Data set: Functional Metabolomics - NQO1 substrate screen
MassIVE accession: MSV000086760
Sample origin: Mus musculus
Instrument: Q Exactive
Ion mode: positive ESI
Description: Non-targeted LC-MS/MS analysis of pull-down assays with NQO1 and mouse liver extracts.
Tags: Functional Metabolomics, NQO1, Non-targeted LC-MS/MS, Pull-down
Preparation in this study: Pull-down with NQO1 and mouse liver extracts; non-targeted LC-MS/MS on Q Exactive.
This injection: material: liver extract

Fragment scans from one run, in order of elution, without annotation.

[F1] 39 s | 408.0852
169.986; 10.51 | 261.089; 43.38 | 262.091; 5.42 | 283.070; 100.00

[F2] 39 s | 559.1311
252.078; 4.35 | 261.088; 15.19 | 283.070; 100.00 | 285.066; 12.99 | 299.044; 27.12

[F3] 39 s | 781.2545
136.062; 6.76 | 239.106; 26.32 | 261.089; 17.21 | 277.062; 5.85 | 283.070; 100.00 | 543.150; 6.28

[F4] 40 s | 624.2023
134.027; 29.30 | 239.106; 17.68 | 250.075; 10.75 | 261.088; 100.00 | 277.062; 4.01

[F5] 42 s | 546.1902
76.022; 18.76 | 130.050; 4.58 | 144.012; 4.14 | 162.022; 23.33 | 179.049; 40.99 | 233.060; 10.69 | 239.106; 100.00 | 308.092; 38.35

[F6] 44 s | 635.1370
91.885; 5.36 | 91.890; 13.23 | 96.968; 5.65 | 152.032; 6.37 | 167.043; 13.40 | 177.064; 14.31 | 195.075; 12.19 | 203.043; 6.12 | 221.055; 8.40 | 233.003; 37.84 | 251.064; 13.27 | 261.089; 7.98 | 277.062; 8.84 | 278.076; 31.71 | 279.059; 18.51 | 283.071; 20.00 | 296.087; 8.34 | 299.045; 100.00 | 317.025; 10.44 | 320.038; 8.36 | 330.073; 6.40 | 354.039; 6.39 | 362.046; 39.21 | 377.057; 47.17 | 492.372; 7.31 | 494.174; 6.93 | 506.097; 26.42 | 572.506; 5.79

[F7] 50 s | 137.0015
76.999; 13.76 | 86.004; 26.36 | 95.009; 5.57 | 97.995; 9.42 | 107.000; 78.12 | 116.005; 100.00 | 120.002; 6.16 | 125.011; 5.08

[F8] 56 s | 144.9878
61.011; 6.54 | 62.019; 96.24 | 63.998; 6.14 | 79.022; 88.18 | 90.948; 4.85 | 105.981; 16.46 | 114.986; 100.00 | 116.909; 7.09 | 117.103; 4.10 | 123.992; 47.68 | 134.920; 46.07

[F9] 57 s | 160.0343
79.022; 81.20 | 80.021; 22.35 | 80.025; 71.83 | 81.017; 100.00 | 82.021; 73.05 | 107.000; 6.05 | 116.005; 8.76

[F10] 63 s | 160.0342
79.022; 81.79 | 80.021; 24.26 | 80.025; 69.87 | 81.017; 100.00 | 82.021; 70.61 | 107.000; 9.36 | 116.005; 13.56

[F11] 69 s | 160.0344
79.022; 78.32 | 80.021; 22.68 | 80.025; 65.82 | 81.017; 100.00 | 82.021; 66.75 | 107.000; 16.38 | 116.005; 20.28

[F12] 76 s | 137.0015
76.999; 14.60 | 86.004; 20.43 | 95.009; 4.25 | 97.995; 11.82 | 107.000; 80.76 | 116.005; 100.00 | 125.011; 5.50

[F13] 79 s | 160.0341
79.022; 77.29 | 80.021; 21.36 | 80.025; 65.72 | 81.017; 100.00 | 82.021; 68.85 | 97.995; 5.15 | 107.000; 34.84 | 107.998; 4.75 | 116.005; 42.94 | 117.003; 4.71

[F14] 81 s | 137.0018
76.999; 13.46 | 86.004; 20.24 | 95.009; 4.23 | 97.995; 10.04 | 107.000; 77.93 | 116.005; 100.00 | 125.011; 5.57

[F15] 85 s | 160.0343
79.022; 78.91 | 80.021; 21.66 | 80.025; 70.07 | 81.017; 100.00 | 82.021; 69.73 | 86.004; 5.16 | 97.995; 4.36 | 107.000; 45.80 | 107.998; 4.29 | 113.964; 4.38 | 116.005; 60.35 | 117.003; 8.18

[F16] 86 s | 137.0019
76.999; 15.98 | 86.004; 21.22 | 97.995; 10.24 | 107.000; 82.28 | 116.005; 100.00 | 120.002; 4.37 | 125.011; 5.20

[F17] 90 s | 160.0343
79.022; 81.64 | 80.021; 21.81 | 80.025; 69.87 | 81.017; 100.00 | 82.021; 72.85 | 97.995; 10.30 | 107.000; 63.23 | 107.998; 6.76 | 113.964; 4.76 | 116.005; 76.71 | 117.003; 8.21 | 118.002; 4.47

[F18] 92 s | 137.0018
76.999; 12.16 | 86.004; 22.18 | 97.995; 12.07 | 107.000; 74.80 | 116.005; 100.00 | 125.011; 4.24

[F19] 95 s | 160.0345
76.999; 4.16 | 79.022; 76.46 | 80.021; 21.04 | 80.025; 65.82 | 81.017; 100.00 | 82.021; 64.31 | 86.004; 4.88 | 97.995; 10.64 | 107.000; 73.49 | 107.998; 8.29 | 108.996; 5.24 | 113.964; 6.73 | 116.005; 89.79 | 117.003; 14.31 | 118.001; 4.66

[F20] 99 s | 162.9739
57.070; 4.46 | 69.034; 4.22 | 79.022; 29.20 | 84.960; 100.00 | 85.030; 4.84 | 85.059; 30.37 | 102.971; 10.24 | 117.055; 4.17 | 162.974; 6.09

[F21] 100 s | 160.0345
76.999; 4.48 | 79.022; 79.00 | 80.021; 21.06 | 80.025; 71.14 | 81.017; 94.53 | 82.021; 71.97 | 86.004; 6.68 | 97.995; 10.78 | 107.000; 75.93 | 107.998; 12.89 | 108.996; 5.12 | 113.964; 9.87 | 116.005; 100.00 | 117.003; 14.54 | 118.001; 4.15 | 125.011; 5.03

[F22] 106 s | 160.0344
76.999; 5.99 | 79.022; 67.97 | 80.021; 21.20 | 80.025; 59.57 | 81.017; 84.91 | 82.021; 57.62 | 86.004; 5.30 | 97.995; 10.22 | 107.000; 81.74 | 107.998; 10.94 | 108.996; 5.10 | 113.964; 12.45 | 116.005; 100.00 | 117.003; 10.67 | 125.011; 4.28

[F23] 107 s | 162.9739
57.070; 4.60 | 79.022; 34.18 | 81.017; 5.05 | 84.960; 100.00 | 85.059; 30.52 | 102.970; 6.16 | 109.995; 5.00 | 117.055; 5.74 | 134.979; 4.47 | 162.974; 5.70

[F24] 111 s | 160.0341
76.999; 5.77 | 79.022; 74.66 | 80.021; 22.45 | 80.025; 65.82 | 81.017; 100.00 | 82.021; 67.48 | 86.004; 5.27 | 97.995; 12.06 | 107.000; 68.02 | 107.998; 11.02 | 113.964; 15.81 | 116.005; 88.13 | 117.003; 9.52 | 118.002; 4.63

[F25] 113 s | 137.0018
76.999; 16.33 | 86.004; 21.46 | 95.009; 4.83 | 97.995; 10.56 | 107.000; 78.66 | 116.005; 100.00 | 125.011; 4.86

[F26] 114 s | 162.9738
79.022; 23.41 | 81.017; 4.80 | 84.960; 100.00 | 85.059; 22.22 | 102.971; 7.72 | 117.055; 5.80 | 162.974; 6.46

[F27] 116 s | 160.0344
79.022; 48.44 | 80.021; 15.21 | 80.025; 44.09 | 81.017; 62.06 | 82.021; 43.38 | 86.004; 5.42 | 97.995; 12.88 | 107.000; 78.42 | 107.998; 11.54 | 113.964; 13.21 | 116.005; 100.00 | 117.003; 10.25 | 125.011; 4.74

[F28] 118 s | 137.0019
76.999; 12.23 | 86.004; 22.75 | 95.009; 4.39 | 97.995; 9.26 | 107.000; 74.95 | 116.005; 100.00 | 125.011; 4.64

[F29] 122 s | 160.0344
72.938; 4.56 | 79.022; 61.57 | 80.021; 17.13 | 80.025; 53.12 | 81.017; 75.39 | 82.021; 52.64 | 86.004; 4.88 | 97.995; 14.32 | 107.000; 80.18 | 107.998; 11.69 | 113.964; 20.52 | 116.005; 100.00 | 117.003; 12.00 | 125.011; 4.91

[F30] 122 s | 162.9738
79.021; 25.22 | 84.960; 100.00 | 85.059; 21.23 | 102.971; 7.92 | 117.055; 6.95 | 139.982; 7.52 | 162.973; 6.13
